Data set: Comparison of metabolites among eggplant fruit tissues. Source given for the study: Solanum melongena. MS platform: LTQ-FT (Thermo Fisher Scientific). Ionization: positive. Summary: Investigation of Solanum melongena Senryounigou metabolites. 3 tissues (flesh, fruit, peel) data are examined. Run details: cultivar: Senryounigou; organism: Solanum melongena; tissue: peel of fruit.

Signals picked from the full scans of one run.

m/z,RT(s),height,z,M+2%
708.488,2524,9.0e2,-,-
540.927,2524,7.1e2,-,-
235.177,2526,2.4e3,-,-
712.500,2526,1.9e3,-,-
521.305,2526,1.0e3,-,-
1118.642,2529,1.5e3,-,-
611.287,2529,9.8e2,-,-
745.524,2529,7.6e2,-,-
756.571,2531,1.5e3,-,-
742.539,2531,1.5e3,-,-
1139.570,2531,1.5e3,1,-
520.412,2531,1.2e3,-,-
745.464,2531,1.2e3,-,-
1118.554,2531,9.7e2,-,-
559.343,2531,7.2e2,-,-
498.282,2534,2.4e3,-,-
520.386,2534,2.3e3,1,-
520.402,2534,1.1e3,-,-
609.319,2534,6.0e2,-,-
520.379,2536,3.2e3,1,-
260.175,2536,2.5e3,-,-
541.281,2536,2.1e3,-,-
521.306,2536,2.0e3,-,-
1039.737,2536,1.3e3,-,-
173.443,2536,1.2e3,-,-
304.640,2536,1.1e3,-,-
260.173,2538,2.4e3,2,-
260.157,2538,2.4e3,2,-
260.667,2538,2.3e3,-,-
260.161,2538,2.2e3,2,-
686.484,2538,2.0e3,-,-
260.177,2538,1.9e3,-,-
173.443,2538,1.6e3,-,-
1140.702,2538,1.5e3,-,-
810.393,2538,1.4e3,-,-
173.439,2538,7.3e2,-,-
260.159,2540,2.9e3,2,-
520.394,2540,1.7e3,-,-
609.268,2540,1.7e3,-,-
1264.835,2540,1.6e3,-,-
260.180,2540,1.5e3,-,-
1118.633,2540,1.4e3,1,-
520.265,2540,1.3e3,-,-
173.447,2540,1.1e3,-,-
380.023,2540,1.1e3,-,-
811.376,2540,9.0e2,-,-
173.441,2540,7.5e2,-,-
1230.829,2542,1.7e3,-,-
173.444,2542,1.6e3,-,-
708.441,2542,1.1e3,-,-
173.440,2542,8.7e2,-,-
551.331,2542,6.1e2,-,-
260.183,2542,5.6e2,-,-
1128.613,2544,1.9e3,-,-
593.515,2549,1.3e3,-,-
574.492,2549,8.9e2,-,-
1139.783,2549,7.0e2,-,-
610.260,2551,1.0e3,-,-
1103.624,2551,8.4e2,-,-
712.500,2556,1.6e3,-,-
747.518,2556,1.4e3,-,-
304.634,2556,1.3e3,-,-
249.206,2556,1.3e3,-,-
872.537,2556,1.3e3,-,-
266.232,2556,1.1e3,-,-
833.470,2556,7.8e2,-,-
376.013,2556,7.6e2,-,-
833.545,2556,7.5e2,-,-
378.016,2559,1.9e3,-,-
1133.664,2559,9.0e2,-,-
811.920,2561,2.0e3,-,-
707.443,2561,8.3e2,-,-
377.044,2561,7.7e2,-,-
235.169,2561,7.0e2,-,-
740.523,2564,3.8e3,-,-
1142.658,2564,1.4e3,-,-
376.048,2564,1.3e3,-,-
376.053,2564,1.0e3,-,-
469.363,2564,7.2e2,-,-
850.544,2566,1.2e3,-,-
1124.770,2566,8.2e2,-,-
709.503,2566,6.3e2,-,-
1123.734,2569,1.6e3,1,-
1123.594,2569,1.1e3,-,-
1124.598,2572,1.2e3,-,-
378.007,2572,9.7e2,-,-
236.179,2572,8.7e2,-,-
235.184,2575,2.2e3,-,-
1123.552,2575,1.1e3,-,-
724.457,2575,8.9e2,-,-
551.341,2575,5.7e2,-,-
1125.711,2577,1.0e3,-,-
309.998,2577,9.9e2,-,-
1141.704,2577,8.4e2,-,-
378.016,2580,2.1e3,-,-
188.017,2580,1.1e3,-,-
380.026,2580,8.7e2,-,-
810.897,2580,7.5e2,-,-
937.504,2580,7.4e2,-,-
810.831,2580,6.4e2,-,-
550.830,2583,1.3e3,-,-
1124.517,2583,1.2e3,-,-
810.940,2583,1.1e3,-,-
955.530,2583,1.0e3,-,-
1124.760,2583,7.6e2,-,-
1101.749,2585,2.2e3,-,-
1119.779,2585,1.8e3,-,-
937.626,2585,7.3e2,-,-
1118.636,2588,2.0e3,1,-
1118.854,2588,1.2e3,-,-
610.308,2588,1.1e3,-,-
1101.828,2588,9.9e2,-,-
756.554,2588,8.1e2,-,-
555.273,2590,2.3e3,-,-
555.284,2590,1.8e3,-,-
1132.567,2590,8.9e2,1,-
590.330,2593,3.7e3,-,-
1132.831,2593,1.3e3,-,-
955.680,2593,8.8e2,-,-
573.282,2595,2.6e3,1,-
1145.603,2595,2.1e3,1,-
573.316,2595,1.8e3,-,-
573.271,2595,1.7e3,-,-
937.654,2595,1.3e3,-,-
775.477,2595,1.2e3,-,-
1124.711,2595,1.1e3,-,-
555.263,2595,1.1e3,-,-
1118.553,2595,1.0e3,-,-
236.180,2595,1.0e3,-,-
378.050,2595,9.3e2,-,-
810.351,2595,8.6e2,-,-
188.018,2595,8.4e2,-,-
708.435,2595,7.0e2,-,-
614.500,2598,2.6e3,-,-
378.016,2598,2.2e3,-,-
376.019,2598,2.1e3,-,-
381.036,2598,2.1e3,-,-
573.290,2598,1.8e3,-,-
382.029,2598,1.2e3,-,-
954.714,2598,1.0e3,-,-
724.440,2598,8.0e2,-,-
379.031,2598,8.0e2,-,-
595.472,2600,2.7e3,-,-
1132.708,2600,2.4e3,1,29
939.595,2600,1.7e3,-,-
573.259,2600,1.4e3,-,-
1132.617,2600,1.0e3,-,-
872.578,2600,9.4e2,-,-
379.039,2603,3.6e3,-,-
1118.774,2603,3.2e3,-,-
614.474,2603,1.8e3,-,-
1104.707,2603,1.5e3,-,-
954.658,2603,1.5e3,-,-
775.455,2603,1.4e3,-,-
707.416,2603,1.3e3,-,-
304.640,2603,1.2e3,-,-
610.299,2603,9.4e2,-,-
1102.832,2603,8.9e2,-,-
775.517,2605,2.6e3,1,-
1118.647,2605,2.1e3,1,-
1147.759,2605,1.5e3,-,-
738.491,2605,1.3e3,-,-
938.569,2605,9.0e2,-,-
654.510,2608,3.9e3,-,-
757.526,2608,2.6e3,-,-
306.735,2608,2.3e3,-,-
1119.814,2608,1.8e3,1,-
1102.622,2608,1.4e3,-,-
387.764,2608,1.1e3,-,-
736.461,2608,7.9e2,-,-
954.470,2608,7.2e2,-,-
687.496,2610,1.9e3,-,-
954.580,2610,1.7e3,-,-
776.564,2610,1.5e3,-,-
1119.557,2610,1.3e3,-,-
775.600,2610,1.2e3,-,-
707.445,2610,9.8e2,-,-
738.434,2610,9.6e2,-,-
1119.604,2610,9.2e2,-,-
956.594,2610,7.5e2,-,-
379.045,2610,5.9e2,-,-
775.579,2612,2.1e3,1,-
1146.756,2612,2.0e3,-,-
613.520,2612,1.9e3,-,-
1101.535,2612,1.8e3,-,-
304.641,2612,1.4e3,-,-
937.471,2612,7.6e2,-,-
338.342,2615,3.6e3,-,-
1101.617,2615,2.6e3,-,-
613.446,2615,2.2e3,-,-
378.016,2615,2.2e3,-,-
306.742,2615,2.0e3,-,-
1101.579,2615,1.8e3,-,-
376.047,2615,1.5e3,-,-
784.586,2615,1.5e3,-,-
1315.740,2615,1.3e3,-,-
306.749,2615,9.9e2,-,-
307.237,2615,7.8e2,-,-
377.041,2617,2.7e3,-,-
236.184,2617,2.4e3,-,-
